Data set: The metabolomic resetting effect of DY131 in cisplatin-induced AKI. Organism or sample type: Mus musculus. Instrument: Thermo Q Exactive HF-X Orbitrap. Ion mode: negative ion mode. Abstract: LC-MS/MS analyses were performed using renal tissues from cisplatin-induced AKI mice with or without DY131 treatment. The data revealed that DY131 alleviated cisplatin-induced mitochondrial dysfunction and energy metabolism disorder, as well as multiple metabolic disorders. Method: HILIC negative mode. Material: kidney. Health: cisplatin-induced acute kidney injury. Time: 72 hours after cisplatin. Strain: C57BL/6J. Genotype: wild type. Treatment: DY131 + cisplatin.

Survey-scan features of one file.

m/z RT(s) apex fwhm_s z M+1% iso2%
791.488 38 2.5e6 4 - - -
199.169 38 2.4e6 4 - - -
225.185 38 1.8e6 3 - - -
269.248 38 1.7e6 3 - - -
241.217 38 1.4e6 5 - - -
223.170 38 1.2e6 3 - - -
555.273 38 9.7e5 4 - - -
267.233 38 9.3e5 4 - - -
337.311 38 5.9e5 4 - - -
373.294 38 4.7e5 7 - - -
197.154 38 2.9e5 4 - - -
182.045 38 2.7e5 6 - - -
175.024 39 5.7e6 4 - - -
722.511 39 1.0e6 5 - - -
254.981 40 1.2e8 4 1 6 5
864.573 40 3.5e6 4 - - -
840.577 40 1.6e6 4 - - -
764.523 40 1.6e6 4 - - -
766.537 40 1.2e6 4 1 51 -
788.521 40 1.1e6 3 1 56 -
762.508 41 8.4e5 10 1 49 -
842.589 41 7.0e5 4 - - -
121.028 41 4.1e5 24 - - -
158.060 41 3.5e5 6 - - -
362.236 43 5.6e5 4 - - -
865.501 44 6.9e6 4 1 59 -
358.204 44 7.9e5 4 - - -
841.501 44 5.9e5 4 - - -
263.023 45 3.5e6 5 - - -
267.233 45 5.4e5 5 - - -
839.486 45 4.2e5 4 - - -
483.115 45 3.6e5 7 - - -
397.258 45 3.1e5 4 - - -
375.220 45 2.9e5 6 - - -
255.232 46 8.5e7 4 1 17 1
253.217 46 1.5e7 4 1 16 -
817.500 46 5.7e6 4 1 49 -
819.516 46 2.9e6 4 1 45 -
277.216 46 2.6e6 4 1 21 -
269.248 46 9.2e5 4 - - -
273.018 46 5.1e5 4 - - -
791.485 46 4.4e5 4 - - -
373.259 46 3.4e5 6 - - -
251.201 47 6.0e6 4 1 17 -
135.944 47 3.1e6 12 - - -
771.515 47 2.1e6 4 1 47 -
241.217 47 1.5e6 4 - - -
95.951 47 1.2e6 17 - - -
793.500 47 7.8e5 4 - - -
242.012 47 4.8e5 4 - - -
795.515 47 3.3e5 4 - - -
227.201 48 1.1e7 4 1 16 -
225.185 48 2.5e6 4 - - -
769.500 48 2.0e6 4 1 54 -
137.939 48 1.1e6 20 - - -
249.185 48 1.1e6 4 - - -
233.939 48 4.9e5 4 - - -
235.936 48 3.3e5 4 - - -
199.169 49 4.9e6 3 1 11 -
776.496 49 3.0e6 4 1 44 -
223.170 49 1.7e6 4 - - -
197.154 50 9.7e5 4 - - -
127.998 50 6.0e5 5 - - -
476.278 50 3.3e5 10 - - -
177.039 51 2.8e6 5 - - -
148.039 51 7.4e5 14 - - -
175.017 51 2.6e5 4 - - -
171.138 51 1.5e6 4 - - -
83.024 51 3.0e5 15 - - -
155.000 53 1.3e6 44 - - -
144.029 53 6.2e5 8 - - -
817.580 53 4.3e5 17 - - -
154.013 53 3.0e5 6 - - -
157.122 54 1.5e6 6 - - -
116.927 54 4.7e5 30 - - -
265.056 54 4.4e5 6 - - -
146.023 54 3.3e5 15 - - -
205.034 55 2.9e6 6 1 8 -
106.040 55 1.6e6 11 1 7 -
114.018 55 6.7e5 5 - - -
293.063 56 2.0e6 5 1 8 8
112.003 56 5.0e5 14 - - -
101.023 56 3.3e5 23 - - -
143.107 58 1.2e6 5 - - -
158.201 58 4.6e5 5 - - -
140.985 59 1.2e6 6 - - -
358.241 59 5.0e5 4 - - -
80.916 60 1.9e7 4 - - -
78.918 60 1.5e7 4 - - -
129.055 60 2.2e6 5 1 8 -
816.577 60 9.4e5 19 - - -
797.535 60 5.3e5 4 - - -
783.517 60 5.3e5 6 1 51 -
818.591 60 4.2e5 18 1 42 -
483.115 60 3.4e5 8 1 16 -
241.072 61 2.7e6 4 - - -
769.500 61 6.3e5 4 - - -
297.243 61 6.1e5 4 - - -
739.512 61 3.6e5 7 1 67 -
293.175 61 3.4e5 5 - - -
